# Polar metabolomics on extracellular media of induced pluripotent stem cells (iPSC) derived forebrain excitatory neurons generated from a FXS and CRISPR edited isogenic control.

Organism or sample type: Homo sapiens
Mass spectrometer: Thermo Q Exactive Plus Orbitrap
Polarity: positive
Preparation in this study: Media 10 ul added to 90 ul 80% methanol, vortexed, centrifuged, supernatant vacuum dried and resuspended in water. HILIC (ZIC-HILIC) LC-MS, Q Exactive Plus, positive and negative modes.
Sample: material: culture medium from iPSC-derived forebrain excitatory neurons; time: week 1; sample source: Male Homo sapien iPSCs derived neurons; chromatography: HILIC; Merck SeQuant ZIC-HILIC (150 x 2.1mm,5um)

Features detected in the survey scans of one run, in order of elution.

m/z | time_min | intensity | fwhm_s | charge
92.058 | 3.23 | 4.5e4 | 11 | -
102.055 | 3.23 | 4.1e4 | 7 | -
79.022 | 3.26 | 3.5e5 | 13 | -
843.159 | 3.26 | 2.7e5 | 55 | 1
400.027 | 3.26 | 7.9e4 | 10 | -
250.107 | 3.26 | 7.7e4 | 30 | -
181.097 | 3.26 | 4.1e4 | 10 | -
663.453 | 3.26 | 3.0e4 | 16 | -
176.118 | 3.28 | 1.2e5 | 26 | -
237.134 | 3.28 | 8.0e4 | 23 | -
80.050 | 3.30 | 3.4e5 | 14 | -
119.061 | 3.30 | 1.8e5 | 14 | -
79.042 | 3.30 | 1.1e5 | 139 | -
283.165 | 3.30 | 4.3e4 | 27 | -
132.089 | 3.30 | 3.7e4 | 17 | -
96.045 | 3.33 | 1.6e5 | 43 | -
315.112 | 3.33 | 9.1e4 | 22 | -
235.119 | 3.33 | 8.2e4 | 24 | -
131.126 | 3.33 | 4.5e4 | 35 | -
220.108 | 3.35 | 2.1e5 | 27 | -
128.082 | 3.35 | 1.7e5 | 117 | -
139.098 | 3.35 | 1.6e5 | 39 | -
192.088 | 3.35 | 8.2e4 | 131 | -
161.082 | 3.35 | 7.9e4 | 143 | -
113.082 | 3.35 | 7.5e4 | 72 | -
180.113 | 3.35 | 5.8e4 | 46 | -
236.164 | 3.35 | 5.5e4 | 74 | -
105.074 | 3.35 | 5.4e4 | 26 | -
141.139 | 3.35 | 4.7e4 | 20 | -
144.138 | 3.35 | 4.6e4 | 26 | -
155.154 | 3.38 | 2.8e5 | 144 | -
216.123 | 3.38 | 1.7e5 | 26 | -
99.092 | 3.38 | 1.6e5 | 154 | -
89.080 | 3.38 | 1.5e5 | 162 | -
179.119 | 3.38 | 1.4e5 | 38 | -
119.086 | 3.38 | 1.1e5 | 104 | -
203.121 | 3.38 | 1.1e5 | 36 | -
117.066 | 3.38 | 1.1e5 | 58 | -
193.108 | 3.38 | 9.9e4 | 132 | -
288.155 | 3.38 | 8.8e4 | 30 | -
212.106 | 3.38 | 7.3e4 | 13 | -
178.147 | 3.38 | 6.9e4 | 9 | -
399.027 | 3.38 | 5.9e4 | 22 | -
152.107 | 3.38 | 5.7e4 | 56 | -
201.160 | 3.38 | 5.6e4 | 42 | -
137.107 | 3.38 | 5.6e4 | 62 | -
183.113 | 3.38 | 4.1e4 | 30 | -
200.165 | 3.38 | 4.1e4 | 19 | -
203.184 | 3.38 | 4.0e4 | 38 | -
194.137 | 3.38 | 3.9e4 | 53 | -
127.062 | 3.38 | 3.6e4 | 20 | -
180.130 | 3.40 | 1.9e5 | 45 | -
97.040 | 3.40 | 1.2e5 | 23 | -
143.118 | 3.40 | 9.5e4 | 85 | -
118.090 | 3.40 | 9.5e4 | 40 | -
206.112 | 3.40 | 8.0e4 | 16 | -
218.103 | 3.40 | 7.4e4 | 46 | -
151.073 | 3.40 | 6.8e4 | 48 | -
147.076 | 3.40 | 6.5e4 | 22 | -
120.066 | 3.40 | 6.0e4 | 23 | -
142.123 | 3.40 | 5.8e4 | 107 | -
202.144 | 3.40 | 5.6e4 | 17 | -
206.154 | 3.40 | 5.1e4 | 23 | -
125.090 | 3.40 | 5.0e4 | 32 | -
129.055 | 3.40 | 4.9e4 | 17 | -
250.093 | 3.42 | 3.2e5 | 26 | -
152.082 | 3.42 | 2.0e5 | 82 | -
178.129 | 3.42 | 1.5e5 | 49 | -
118.090 | 3.42 | 1.0e5 | 96 | -
416.373 | 3.42 | 7.6e4 | 71 | -
96.064 | 3.42 | 5.6e4 | 40 | -
168.090 | 3.42 | 4.7e4 | 10 | -
214.108 | 3.42 | 4.6e4 | 24 | -
205.091 | 3.42 | 3.6e4 | 13 | -
134.071 | 3.45 | 1.8e5 | 150 | -
210.196 | 3.45 | 1.4e5 | 65 | -
184.097 | 3.45 | 1.3e5 | 27 | -
196.133 | 3.45 | 1.0e5 | 50 | -
232.083 | 3.45 | 6.2e4 | 108 | -
187.098 | 3.45 | 5.6e4 | 48 | -
174.077 | 3.45 | 5.0e4 | 61 | -
200.128 | 3.45 | 4.8e4 | 26 | -
194.104 | 3.45 | 4.4e4 | 19 | -
83.086 | 3.45 | 3.6e4 | 14 | -
86.097 | 3.47 | 4.5e5 | 53 | -
113.108 | 3.47 | 3.1e5 | 162 | -
109.076 | 3.47 | 2.6e5 | 147 | -
263.096 | 3.47 | 2.2e5 | 22 | -
180.138 | 3.47 | 1.9e5 | 49 | -
141.102 | 3.47 | 1.1e5 | 73 | -
153.066 | 3.47 | 9.1e4 | 32 | -
188.093 | 3.47 | 8.8e4 | 120 | -
169.108 | 3.47 | 7.1e4 | 53 | -
246.170 | 3.47 | 6.6e4 | 29 | -
116.082 | 3.47 | 5.6e4 | 25 | -
295.202 | 3.47 | 5.5e4 | 23 | -
176.082 | 3.47 | 4.9e4 | 80 | -
225.123 | 3.47 | 4.6e4 | 35 | -
132.121 | 3.47 | 4.5e4 | 20 | -
215.139 | 3.47 | 3.5e4 | 10 | -
150.077 | 3.50 | 2.4e5 | 143 | -
119.049 | 3.50 | 1.8e5 | 52 | -
195.113 | 3.50 | 5.5e4 | 25 | -
184.108 | 3.50 | 4.7e4 | 35 | -
197.129 | 3.50 | 4.6e4 | 25 | -
249.134 | 3.50 | 4.5e4 | 29 | -
127.098 | 3.50 | 3.8e4 | 25 | -
323.117 | 3.52 | 6.9e4 | 19 | -
251.054 | 3.52 | 6.3e4 | 29 | -
130.086 | 3.54 | 1.8e5 | 62 | -
178.115 | 3.54 | 1.8e5 | 25 | -
177.139 | 3.54 | 1.4e5 | 52 | -
126.055 | 3.54 | 1.2e5 | 22 | -
321.167 | 3.54 | 1.0e5 | 30 | -
170.118 | 3.54 | 8.6e4 | 42 | -
121.051 | 3.54 | 4.6e4 | 23 | -
124.041 | 3.54 | 3.6e4 | 6 | -
146.980 | 3.57 | 3.8e5 | 6 | -
156.991 | 3.57 | 3.0e5 | 6 | -
102.128 | 3.57 | 2.7e5 | 144 | -
197.103 | 3.57 | 2.1e5 | 19 | -
439.328 | 3.57 | 2.0e5 | 30 | -
139.988 | 3.57 | 1.2e5 | 81 | -
157.989 | 3.57 | 1.1e5 | 10 | -
158.986 | 3.57 | 9.6e4 | 6 | -
178.133 | 3.57 | 8.8e4 | 42 | -
89.071 | 3.57 | 8.1e4 | 87 | -
132.081 | 3.57 | 5.2e4 | 28 | -
168.149 | 3.57 | 4.6e4 | 13 | -
71.061 | 3.57 | 4.3e4 | 13 | -
199.108 | 3.57 | 3.7e4 | 6 | -
118.092 | 3.59 | 3.7e4 | 20 | -
178.144 | 3.62 | 6.4e4 | 23 | -
170.129 | 3.62 | 3.7e4 | 12 | -
137.090 | 3.62 | 3.2e4 | 19 | -
202.922 | 3.62 | 2.8e4 | 9 | -
188.164 | 3.64 | 2.6e5 | 23 | -
178.136 | 3.64 | 5.2e4 | 19 | -
149.071 | 3.67 | 1.1e5 | 30 | -
152.093 | 3.67 | 4.1e4 | 17 | -
87.056 | 3.69 | 2.0e5 | 68 | -
150.128 | 3.69 | 1.6e5 | 55 | -
178.115 | 3.69 | 1.5e5 | 35 | -
143.082 | 3.69 | 1.4e5 | 97 | -
118.082 | 3.69 | 8.9e4 | 25 | -
227.103 | 3.69 | 4.6e4 | 19 | -
194.129 | 3.69 | 4.6e4 | 39 | -
106.087 | 3.71 | 1.6e5 | 149 | -
93.045 | 3.71 | 1.4e5 | 17 | -
137.071 | 3.71 | 8.4e4 | 16 | -
440.331 | 3.71 | 4.9e4 | 29 | -
135.092 | 3.71 | 3.9e4 | 10 | -
164.057 | 3.71 | 3.3e4 | 14 | -
144.066 | 3.74 | 3.0e5 | 29 | -
144.927 | 3.74 | 1.0e5 | 88 | -
207.018 | 3.74 | 6.5e4 | 98 | -
166.975 | 3.74 | 6.1e4 | 59 | -
133.079 | 3.74 | 5.1e4 | 97 | -
146.060 | 3.74 | 4.5e4 | 30 | -
107.049 | 3.74 | 4.4e4 | 13 | -
187.144 | 3.74 | 4.2e4 | 13 | -
252.025 | 3.74 | 4.0e4 | 20 | -
226.012 | 3.76 | 6.9e4 | 74 | -
246.134 | 3.76 | 6.8e4 | 39 | -
241.986 | 3.76 | 6.8e4 | 38 | -
134.081 | 3.76 | 6.5e4 | 33 | -
112.040 | 3.76 | 6.4e4 | 39 | -
201.160 | 3.76 | 4.5e4 | 61 | -
101.116 | 3.76 | 4.4e4 | 10 | -
185.092 | 3.76 | 4.1e4 | 14 | -
182.081 | 3.76 | 3.0e4 | 10 | -
179.081 | 3.76 | 3.0e4 | 14 | -
170.073 | 3.79 | 3.3e5 | 17 | -
274.055 | 3.79 | 7.9e4 | 19 | -
195.081 | 3.79 | 7.5e4 | 10 | -
98.073 | 3.79 | 3.6e4 | 9 | -
335.158 | 3.79 | 3.2e4 | 20 | -
181.097 | 3.81 | 5.4e4 | 80 | -
211.144 | 3.81 | 5.0e4 | 19 | -
175.123 | 3.81 | 4.8e4 | 74 | -
131.086 | 3.83 | 3.1e5 | 206 | 1
196.078 | 3.83 | 2.1e5 | 14 | -
193.097 | 3.83 | 1.1e5 | 12 | -
178.098 | 3.83 | 8.9e4 | 61 | -
106.065 | 3.83 | 6.9e4 | 20 | -
347.140 | 3.83 | 6.1e4 | 10 | -
208.181 | 3.83 | 5.3e4 | 35 | -
125.090 | 3.83 | 4.2e4 | 12 | -
279.101 | 3.83 | 4.1e4 | 23 | -
171.078 | 3.86 | 3.0e5 | 14 | -
153.102 | 3.86 | 1.1e5 | 130 | -
222.112 | 3.86 | 8.6e4 | 48 | -
177.077 | 3.86 | 7.5e4 | 127 | -
353.207 | 3.86 | 6.8e4 | 114 | -
195.113 | 3.86 | 5.7e4 | 58 | -
135.081 | 3.86 | 5.1e4 | 70 | -
186.944 | 3.86 | 4.0e4 | 20 | -
186.196 | 3.86 | 3.8e4 | 10 | -
173.082 | 3.86 | 3.7e4 | 30 | -
154.050 | 3.86 | 3.6e4 | 13 | -
